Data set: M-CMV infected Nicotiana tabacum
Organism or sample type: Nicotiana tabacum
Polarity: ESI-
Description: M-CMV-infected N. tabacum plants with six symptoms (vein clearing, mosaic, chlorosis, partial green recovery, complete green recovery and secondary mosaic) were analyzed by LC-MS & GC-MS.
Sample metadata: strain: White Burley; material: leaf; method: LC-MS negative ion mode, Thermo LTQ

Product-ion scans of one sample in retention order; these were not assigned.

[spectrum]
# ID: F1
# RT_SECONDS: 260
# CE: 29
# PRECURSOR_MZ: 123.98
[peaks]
59.84 : 6.3
61.72 : 100.0
79.27 : 26.9
79.92 : 48.2
90.77 : 12.7
96.83 : 5.1
104.87 : 10.8
123.91 : 73.2

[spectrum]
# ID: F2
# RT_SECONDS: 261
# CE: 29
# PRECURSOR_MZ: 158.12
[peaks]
157.04 : 18.6
158.04 : 100.0

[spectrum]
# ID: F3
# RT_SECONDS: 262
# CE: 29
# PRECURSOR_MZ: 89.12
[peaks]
74.96 : 0.1
88.81 : 100.0

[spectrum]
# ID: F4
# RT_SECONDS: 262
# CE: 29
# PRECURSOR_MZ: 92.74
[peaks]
73.96 : 0.2
92.79 : 100.0

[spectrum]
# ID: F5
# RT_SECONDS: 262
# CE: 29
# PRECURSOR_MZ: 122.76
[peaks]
59.85 : 2.4
77.78 : 1.7
79.75 : 1.6
90.80 : 3.8
91.97 : 0.2
96.73 : 1.0
103.91 : 1.0
104.83 : 1.4
107.94 : 0.2
122.80 : 100.0

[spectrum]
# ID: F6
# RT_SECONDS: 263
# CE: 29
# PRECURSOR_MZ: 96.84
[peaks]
52.73 : 3.4
96.72 : 100.0

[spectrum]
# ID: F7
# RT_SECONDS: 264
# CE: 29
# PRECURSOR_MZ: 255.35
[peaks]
96.93 : 7.2
193.09 : 11.4
208.94 : 10.1
209.95 : 17.3
211.04 : 40.6
227.98 : 10.4
236.08 : 9.4
237.10 : 40.1
238.44 : 9.8
255.24 : 100.0

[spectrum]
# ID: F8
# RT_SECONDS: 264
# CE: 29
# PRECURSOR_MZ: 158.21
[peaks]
157.02 : 21.1
158.05 : 100.0

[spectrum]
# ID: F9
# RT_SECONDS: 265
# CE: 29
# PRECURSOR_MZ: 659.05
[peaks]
329.18 : 100.0

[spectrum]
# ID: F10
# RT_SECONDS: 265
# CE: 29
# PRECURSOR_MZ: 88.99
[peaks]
74.98 : 0.1
88.78 : 100.0

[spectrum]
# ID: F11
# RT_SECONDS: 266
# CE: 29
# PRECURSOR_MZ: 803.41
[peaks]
771.32 : 100.0
772.41 : 16.3

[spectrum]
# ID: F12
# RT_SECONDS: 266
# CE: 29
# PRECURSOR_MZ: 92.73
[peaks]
60.89 : 0.2
73.07 : 0.1
92.79 : 100.0

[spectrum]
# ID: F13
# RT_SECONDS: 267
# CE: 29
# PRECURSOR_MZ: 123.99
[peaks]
59.78 : 10.5
61.80 : 91.4
79.64 : 87.2
90.86 : 14.2
104.88 : 15.7
123.76 : 100.0

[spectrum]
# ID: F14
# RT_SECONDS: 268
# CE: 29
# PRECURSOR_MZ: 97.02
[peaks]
52.72 : 2.7
96.75 : 100.0

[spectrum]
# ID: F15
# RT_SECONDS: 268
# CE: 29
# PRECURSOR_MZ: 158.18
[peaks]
112.92 : 0.8
158.06 : 100.0

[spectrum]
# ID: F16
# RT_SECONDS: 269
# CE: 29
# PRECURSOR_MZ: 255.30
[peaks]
193.13 : 9.1
210.21 : 10.6
211.17 : 28.7
212.24 : 9.1
227.55 : 13.8
236.02 : 10.4
237.25 : 66.4
238.35 : 14.7
239.26 : 8.8
255.25 : 100.0

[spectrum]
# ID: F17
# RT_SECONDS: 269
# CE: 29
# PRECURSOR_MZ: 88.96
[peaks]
74.90 : 0.1
88.75 : 100.0

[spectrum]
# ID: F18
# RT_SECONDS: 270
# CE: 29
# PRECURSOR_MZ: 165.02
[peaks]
86.77 : 16.9
92.90 : 35.4
100.90 : 23.4
120.93 : 36.1
132.92 : 35.1
135.90 : 24.7
136.86 : 47.1
146.89 : 100.0
148.85 : 68.3
164.97 : 37.8

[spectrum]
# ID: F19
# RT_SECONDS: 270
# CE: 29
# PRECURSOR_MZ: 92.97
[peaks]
74.02 : 0.1
92.81 : 100.0

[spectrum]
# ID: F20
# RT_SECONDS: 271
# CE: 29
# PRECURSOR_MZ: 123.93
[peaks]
59.82 : 5.8
61.74 : 77.4
79.54 : 92.0
90.84 : 19.9
104.80 : 13.5
123.74 : 100.0

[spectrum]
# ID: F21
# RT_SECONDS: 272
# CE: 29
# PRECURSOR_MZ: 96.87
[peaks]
52.73 : 3.0
96.72 : 100.0

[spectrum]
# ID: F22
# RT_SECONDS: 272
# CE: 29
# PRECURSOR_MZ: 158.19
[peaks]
112.89 : 0.7
138.92 : 0.6
158.11 : 100.0

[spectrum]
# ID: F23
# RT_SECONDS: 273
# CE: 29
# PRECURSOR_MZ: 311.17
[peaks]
267.22 : 73.9
268.32 : 14.2
293.17 : 100.0
294.22 : 16.2

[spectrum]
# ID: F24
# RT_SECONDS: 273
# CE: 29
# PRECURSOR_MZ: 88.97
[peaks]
70.89 : 0.1
88.74 : 100.0

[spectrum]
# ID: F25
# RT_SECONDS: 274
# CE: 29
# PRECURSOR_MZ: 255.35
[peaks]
183.19 : 8.1
195.20 : 6.4
207.54 : 5.5
210.99 : 20.4
211.95 : 11.9
228.31 : 9.7
235.95 : 16.9
237.08 : 52.0
239.06 : 7.7
255.29 : 100.0

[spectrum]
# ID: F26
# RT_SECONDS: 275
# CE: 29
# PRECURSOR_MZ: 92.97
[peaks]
91.88 : 10.0
92.83 : 100.0

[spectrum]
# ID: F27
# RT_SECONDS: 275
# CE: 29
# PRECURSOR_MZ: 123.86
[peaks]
59.83 : 10.2
61.73 : 73.1
79.15 : 14.0
79.76 : 34.8
90.79 : 9.7
92.71 : 4.5
94.85 : 3.5
105.01 : 8.2
105.86 : 4.8
123.81 : 100.0

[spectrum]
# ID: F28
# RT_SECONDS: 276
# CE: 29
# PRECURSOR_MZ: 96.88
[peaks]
52.73 : 3.3
96.80 : 100.0

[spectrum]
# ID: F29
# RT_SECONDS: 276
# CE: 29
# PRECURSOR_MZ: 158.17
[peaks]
113.03 : 0.9
139.06 : 0.6
158.08 : 100.0

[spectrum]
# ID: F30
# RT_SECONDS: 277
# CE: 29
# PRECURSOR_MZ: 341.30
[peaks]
170.94 : 15.3
193.02 : 22.9
210.94 : 35.4
225.15 : 72.3
226.18 : 9.4
243.14 : 100.0
244.17 : 13.3
253.02 : 13.9
291.26 : 39.0
323.24 : 20.4

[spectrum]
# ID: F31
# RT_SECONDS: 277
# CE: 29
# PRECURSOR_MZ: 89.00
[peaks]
70.91 : 0.1
88.75 : 100.0

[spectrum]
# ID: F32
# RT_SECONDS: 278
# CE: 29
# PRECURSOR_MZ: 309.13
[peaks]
170.89 : 8.5
291.18 : 100.0

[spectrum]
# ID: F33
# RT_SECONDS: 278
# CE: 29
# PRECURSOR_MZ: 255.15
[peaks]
193.08 : 9.6
208.89 : 6.8
211.07 : 17.5
212.09 : 7.0
222.99 : 6.5
225.39 : 6.4
227.06 : 8.9
235.91 : 9.0
237.16 : 29.8
255.23 : 100.0

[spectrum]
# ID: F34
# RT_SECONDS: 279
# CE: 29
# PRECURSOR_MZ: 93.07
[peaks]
61.94 : 0.1
72.89 : 0.3
73.94 : 0.1
92.79 : 100.0

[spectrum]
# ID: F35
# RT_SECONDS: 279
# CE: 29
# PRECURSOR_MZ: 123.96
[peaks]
59.81 : 5.1
61.62 : 69.8
79.21 : 16.6
79.86 : 44.2
90.86 : 6.5
104.88 : 6.1
109.10 : 3.0
123.79 : 100.0

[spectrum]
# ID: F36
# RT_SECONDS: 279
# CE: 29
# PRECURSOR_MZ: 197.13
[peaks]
152.98 : 100.0
154.02 : 11.4
180.99 : 14.3

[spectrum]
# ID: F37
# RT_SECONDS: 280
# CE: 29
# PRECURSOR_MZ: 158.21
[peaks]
112.86 : 1.0
128.93 : 0.7
139.01 : 0.6
157.97 : 100.0

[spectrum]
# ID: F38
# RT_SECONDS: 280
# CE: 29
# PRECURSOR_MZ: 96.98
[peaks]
52.76 : 2.8
96.71 : 100.0

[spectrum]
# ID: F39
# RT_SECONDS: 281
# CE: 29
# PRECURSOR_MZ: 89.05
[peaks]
70.95 : 0.1
88.73 : 100.0

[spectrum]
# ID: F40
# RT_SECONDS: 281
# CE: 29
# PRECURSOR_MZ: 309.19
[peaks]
211.14 : 11.5
291.15 : 100.0

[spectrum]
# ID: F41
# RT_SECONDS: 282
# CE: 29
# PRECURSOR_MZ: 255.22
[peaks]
100.05 : 5.8
196.38 : 5.2
210.99 : 49.7
222.90 : 13.7
229.13 : 5.0
235.72 : 6.4
237.04 : 40.5
238.12 : 10.8
241.38 : 8.0
255.28 : 100.0

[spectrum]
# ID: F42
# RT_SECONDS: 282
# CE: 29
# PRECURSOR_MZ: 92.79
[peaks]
73.03 : 0.5
92.88 : 100.0

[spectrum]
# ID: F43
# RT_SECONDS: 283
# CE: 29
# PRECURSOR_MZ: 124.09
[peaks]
59.76 : 6.2
61.73 : 54.7
78.41 : 2.3
79.62 : 39.8
80.88 : 2.6
90.84 : 9.0
96.97 : 4.5
104.90 : 8.0
123.97 : 100.0

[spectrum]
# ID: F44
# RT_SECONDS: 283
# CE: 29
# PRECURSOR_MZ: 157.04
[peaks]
112.97 : 0.7
138.90 : 0.8
156.99 : 100.0

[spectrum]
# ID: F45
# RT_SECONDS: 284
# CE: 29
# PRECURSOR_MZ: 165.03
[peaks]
92.83 : 33.4
100.82 : 40.0
101.87 : 22.5
120.87 : 50.7
132.69 : 85.2
135.75 : 23.4
136.95 : 80.0
146.93 : 100.0
149.02 : 69.3
164.91 : 50.5

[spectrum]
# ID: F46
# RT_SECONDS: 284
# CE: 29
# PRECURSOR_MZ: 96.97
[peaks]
52.67 : 2.5
96.73 : 100.0

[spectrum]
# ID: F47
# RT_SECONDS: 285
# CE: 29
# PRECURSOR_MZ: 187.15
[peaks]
140.99 : 100.0
141.96 : 9.1
168.92 : 4.4
187.05 : 37.5

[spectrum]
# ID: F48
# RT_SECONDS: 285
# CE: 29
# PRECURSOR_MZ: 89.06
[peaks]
70.88 : 0.1
74.90 : 0.1
88.71 : 100.0

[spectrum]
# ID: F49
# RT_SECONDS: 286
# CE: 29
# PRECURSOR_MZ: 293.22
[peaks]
221.17 : 35.7
235.89 : 100.0

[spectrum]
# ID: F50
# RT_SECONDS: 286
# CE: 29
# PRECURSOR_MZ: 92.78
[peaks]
72.93 : 0.2
89.95 : 0.1
92.81 : 100.0

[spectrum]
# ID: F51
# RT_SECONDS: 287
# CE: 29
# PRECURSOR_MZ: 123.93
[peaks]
59.72 : 12.0
61.75 : 96.5
79.59 : 76.5
90.68 : 10.6
103.83 : 4.7
104.93 : 8.1
123.91 : 100.0

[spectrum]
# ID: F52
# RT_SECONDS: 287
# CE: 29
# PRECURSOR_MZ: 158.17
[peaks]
112.93 : 1.7
138.92 : 0.8
140.08 : 0.5
158.06 : 100.0

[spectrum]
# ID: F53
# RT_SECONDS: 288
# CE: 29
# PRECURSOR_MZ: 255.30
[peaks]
210.06 : 8.3
210.89 : 32.1
212.05 : 5.6
222.86 : 6.7
224.67 : 11.8
234.19 : 6.9
236.11 : 9.7
237.06 : 66.0
238.23 : 10.4
255.25 : 100.0

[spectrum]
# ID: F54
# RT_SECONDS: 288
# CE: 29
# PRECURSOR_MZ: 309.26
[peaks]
170.90 : 10.7
201.14 : 5.6
227.10 : 6.3
273.26 : 5.2
291.12 : 100.0
292.15 : 12.0

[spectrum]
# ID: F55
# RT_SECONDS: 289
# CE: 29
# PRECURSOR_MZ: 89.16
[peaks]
88.70 : 100.0

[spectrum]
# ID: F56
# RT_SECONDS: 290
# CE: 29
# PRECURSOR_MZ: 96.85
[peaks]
52.70 : 3.7
96.69 : 100.0

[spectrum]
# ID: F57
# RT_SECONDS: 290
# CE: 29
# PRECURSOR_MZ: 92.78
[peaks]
73.91 : 0.2
92.76 : 100.0

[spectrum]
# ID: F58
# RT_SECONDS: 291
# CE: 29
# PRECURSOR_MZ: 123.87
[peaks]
59.97 : 7.8
61.77 : 51.0
79.23 : 13.3
79.87 : 35.0
90.73 : 19.7
104.94 : 4.5
105.87 : 2.8
123.84 : 100.0

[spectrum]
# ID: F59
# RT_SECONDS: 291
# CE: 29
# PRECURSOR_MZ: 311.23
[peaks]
170.98 : 8.5
292.28 : 11.4
293.15 : 100.0

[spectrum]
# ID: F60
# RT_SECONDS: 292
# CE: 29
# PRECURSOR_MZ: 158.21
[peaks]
113.04 : 1.7
114.10 : 0.5
114.89 : 1.3
128.92 : 0.6
139.03 : 1.6
158.07 : 100.0

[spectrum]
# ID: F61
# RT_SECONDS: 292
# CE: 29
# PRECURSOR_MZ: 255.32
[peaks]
172.02 : 6.0
193.17 : 8.9
197.12 : 5.3
209.99 : 8.3
211.08 : 25.7
226.17 : 8.2
236.14 : 22.3
237.21 : 36.3
238.25 : 5.5
255.28 : 100.0

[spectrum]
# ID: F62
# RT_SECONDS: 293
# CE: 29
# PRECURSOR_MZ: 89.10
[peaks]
87.89 : 13.2
88.90 : 100.0

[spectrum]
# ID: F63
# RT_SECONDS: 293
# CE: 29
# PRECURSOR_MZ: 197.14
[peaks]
152.97 : 40.7
178.90 : 100.0

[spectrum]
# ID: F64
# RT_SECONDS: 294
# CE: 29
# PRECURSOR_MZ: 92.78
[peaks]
71.07 : 0.1
90.91 : 0.1
92.76 : 100.0

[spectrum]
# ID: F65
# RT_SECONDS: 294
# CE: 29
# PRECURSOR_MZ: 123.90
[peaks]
59.68 : 6.6
61.73 : 62.4
78.83 : 6.8
79.73 : 42.7
90.81 : 12.7
104.70 : 5.2
123.98 : 100.0

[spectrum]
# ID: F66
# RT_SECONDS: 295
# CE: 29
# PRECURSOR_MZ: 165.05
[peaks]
92.77 : 29.2
100.78 : 34.8
120.90 : 35.2
132.86 : 56.4
133.87 : 20.2
135.87 : 24.1
136.82 : 67.1
146.90 : 100.0
149.01 : 71.2
164.89 : 39.2

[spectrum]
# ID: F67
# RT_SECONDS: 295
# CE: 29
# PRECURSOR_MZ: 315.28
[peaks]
157.14 : 9.4
195.03 : 7.1
252.18 : 9.4
271.26 : 21.3
274.19 : 6.8
278.57 : 9.0
294.31 : 22.7
296.21 : 100.0
297.17 : 23.6
298.28 : 7.7

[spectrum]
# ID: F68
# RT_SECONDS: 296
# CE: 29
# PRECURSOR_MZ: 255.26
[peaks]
183.28 : 5.0
195.16 : 12.4
197.89 : 5.4
210.08 : 11.2
211.17 : 38.3
212.12 : 5.1
235.65 : 6.9
236.96 : 51.5
237.93 : 14.2
255.38 : 100.0

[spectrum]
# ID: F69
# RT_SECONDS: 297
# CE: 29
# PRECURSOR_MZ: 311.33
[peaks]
138.94 : 5.5
170.95 : 14.7
193.10 : 21.8
193.99 : 4.1
211.06 : 17.1
291.59 : 4.6
292.40 : 24.3
293.19 : 100.0
294.20 : 18.4

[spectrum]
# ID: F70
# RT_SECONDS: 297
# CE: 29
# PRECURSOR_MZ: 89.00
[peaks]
87.81 : 15.3
88.81 : 100.0

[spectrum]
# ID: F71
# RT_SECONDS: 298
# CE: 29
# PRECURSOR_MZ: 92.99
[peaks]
73.07 : 0.1
92.83 : 100.0

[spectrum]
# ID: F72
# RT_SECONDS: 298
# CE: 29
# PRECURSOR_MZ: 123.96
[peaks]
59.75 : 4.8
61.67 : 48.0
79.66 : 40.3
90.89 : 14.0
96.79 : 5.1
104.81 : 4.4
123.79 : 100.0

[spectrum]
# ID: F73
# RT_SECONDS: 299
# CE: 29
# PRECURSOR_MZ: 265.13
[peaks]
143.01 : 27.8
149.03 : 4.1
247.16 : 100.0

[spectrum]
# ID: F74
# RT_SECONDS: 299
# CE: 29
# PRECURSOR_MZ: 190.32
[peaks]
189.10 : 5.8
190.12 : 100.0

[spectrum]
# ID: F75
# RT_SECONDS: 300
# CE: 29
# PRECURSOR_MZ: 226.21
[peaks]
181.09 : 13.7
198.09 : 27.9
199.06 : 4.5
208.09 : 98.9
209.12 : 100.0
210.22 : 11.0

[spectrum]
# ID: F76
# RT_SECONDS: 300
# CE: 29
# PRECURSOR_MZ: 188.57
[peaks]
125.09 : 0.9
143.86 : 1.5
162.93 : 0.9
169.06 : 3.2
188.24 : 100.0

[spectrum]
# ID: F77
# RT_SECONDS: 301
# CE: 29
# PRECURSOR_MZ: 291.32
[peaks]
164.98 : 32.8
247.19 : 32.8
248.14 : 5.9
273.19 : 100.0
274.14 : 18.3

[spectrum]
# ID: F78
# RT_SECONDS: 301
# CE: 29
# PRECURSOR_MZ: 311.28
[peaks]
171.02 : 34.7
193.01 : 7.3
200.98 : 15.7
211.24 : 7.6
213.08 : 40.8
269.08 : 45.9
270.25 : 7.5
275.20 : 18.2
293.22 : 100.0
294.20 : 17.7

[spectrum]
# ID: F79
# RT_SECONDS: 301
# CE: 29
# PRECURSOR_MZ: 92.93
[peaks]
91.69 : 8.9
92.73 : 100.0

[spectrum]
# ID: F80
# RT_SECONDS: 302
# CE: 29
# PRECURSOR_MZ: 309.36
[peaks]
114.91 : 4.3
154.88 : 12.6
171.04 : 12.5
193.07 : 9.0
265.24 : 4.7
291.21 : 100.0
292.18 : 13.7

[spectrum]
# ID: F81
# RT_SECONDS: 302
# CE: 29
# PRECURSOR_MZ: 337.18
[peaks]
104.95 : 4.7
122.88 : 46.0
124.83 : 24.6
140.95 : 100.0
194.99 : 20.8
319.19 : 32.6

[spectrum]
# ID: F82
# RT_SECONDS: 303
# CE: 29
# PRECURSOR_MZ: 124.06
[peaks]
59.77 : 7.0
61.79 : 53.1
79.67 : 39.6
80.82 : 5.8
90.85 : 23.1
96.82 : 3.9
104.87 : 7.2
109.00 : 3.3
123.80 : 100.0

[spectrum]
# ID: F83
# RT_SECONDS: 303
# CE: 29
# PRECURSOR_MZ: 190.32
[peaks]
144.95 : 1.1
145.95 : 0.6
146.97 : 1.3
158.98 : 0.7
162.99 : 0.7
173.14 : 0.8
190.12 : 100.0

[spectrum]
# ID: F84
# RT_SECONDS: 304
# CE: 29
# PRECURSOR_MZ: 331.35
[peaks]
313.30 : 100.0
314.28 : 22.0
331.27 : 25.4

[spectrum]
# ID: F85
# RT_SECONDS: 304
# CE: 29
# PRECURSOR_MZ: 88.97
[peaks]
70.90 : 0.1
88.79 : 100.0

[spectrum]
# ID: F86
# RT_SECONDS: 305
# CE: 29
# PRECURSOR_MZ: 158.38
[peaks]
114.16 : 1.0
114.84 : 6.1
128.84 : 1.1
138.96 : 0.7
158.14 : 100.0

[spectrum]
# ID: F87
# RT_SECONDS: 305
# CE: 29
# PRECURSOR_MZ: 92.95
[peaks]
91.80 : 11.5
92.72 : 100.0

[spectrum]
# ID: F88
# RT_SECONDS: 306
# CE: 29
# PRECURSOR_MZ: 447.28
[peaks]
148.88 : 8.8
158.90 : 4.9
178.97 : 3.5
240.95 : 2.9
267.10 : 2.1
347.11 : 11.3
417.19 : 27.6
418.17 : 5.5
432.21 : 4.9
447.17 : 100.0

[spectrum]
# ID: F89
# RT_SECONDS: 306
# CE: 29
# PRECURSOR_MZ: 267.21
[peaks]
122.89 : 14.1
124.84 : 18.2
126.99 : 47.0
139.00 : 21.9
141.09 : 12.1
143.01 : 18.8
223.09 : 100.0
224.05 : 22.6
249.12 : 88.6
250.17 : 15.1

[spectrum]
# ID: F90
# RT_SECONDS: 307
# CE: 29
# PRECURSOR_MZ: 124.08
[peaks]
59.75 : 6.6
61.79 : 40.2
79.20 : 20.0
79.88 : 19.5
80.81 : 5.4
90.62 : 13.3
96.83 : 5.1
104.96 : 10.0
123.83 : 100.0

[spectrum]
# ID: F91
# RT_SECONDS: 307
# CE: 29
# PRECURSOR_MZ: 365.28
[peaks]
321.25 : 12.4
347.32 : 100.0
348.26 : 16.2

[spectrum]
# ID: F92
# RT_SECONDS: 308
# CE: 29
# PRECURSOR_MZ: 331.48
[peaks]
313.36 : 100.0
314.36 : 22.9
331.34 : 28.5

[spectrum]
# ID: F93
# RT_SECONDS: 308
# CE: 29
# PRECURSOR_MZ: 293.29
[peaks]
171.01 : 24.8
185.07 : 6.3
275.07 : 100.0

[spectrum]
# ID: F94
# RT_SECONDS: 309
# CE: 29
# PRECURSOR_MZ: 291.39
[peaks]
124.93 : 6.5
171.12 : 11.3
185.00 : 100.0
185.90 : 11.1
197.08 : 12.9
208.96 : 7.3
247.15 : 22.4
273.11 : 50.5
274.23 : 9.7
289.21 : 6.5

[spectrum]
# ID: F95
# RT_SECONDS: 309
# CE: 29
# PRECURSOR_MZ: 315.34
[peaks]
171.09 : 11.4
279.25 : 12.5
295.29 : 13.4
296.27 : 12.9
297.22 : 100.0
298.22 : 20.6
311.35 : 10.0
313.32 : 9.5

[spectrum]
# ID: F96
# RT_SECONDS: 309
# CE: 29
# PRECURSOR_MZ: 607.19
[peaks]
504.97 : 5.0
519.13 : 11.8
523.12 : 100.0
537.15 : 69.0
546.96 : 18.8
565.17 : 28.1

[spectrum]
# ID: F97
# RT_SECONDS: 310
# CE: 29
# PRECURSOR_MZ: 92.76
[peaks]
59.91 : 0.2
92.79 : 100.0

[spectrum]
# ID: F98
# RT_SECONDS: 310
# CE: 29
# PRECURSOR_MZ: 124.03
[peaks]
59.66 : 4.3
61.80 : 50.0
79.70 : 44.5
80.75 : 4.6
90.85 : 19.5
91.81 : 4.0
104.93 : 4.1
123.85 : 100.0

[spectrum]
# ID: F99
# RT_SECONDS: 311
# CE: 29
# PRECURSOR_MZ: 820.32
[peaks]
671.57 : 21.2
672.66 : 15.1
673.54 : 26.7
697.62 : 53.0
698.66 : 44.7
699.63 : 100.0
743.57 : 15.5
756.60 : 52.9
757.63 : 30.6
758.59 : 56.8

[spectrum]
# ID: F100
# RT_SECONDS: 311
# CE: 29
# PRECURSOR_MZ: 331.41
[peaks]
313.27 : 100.0
314.27 : 22.8
331.30 : 26.6
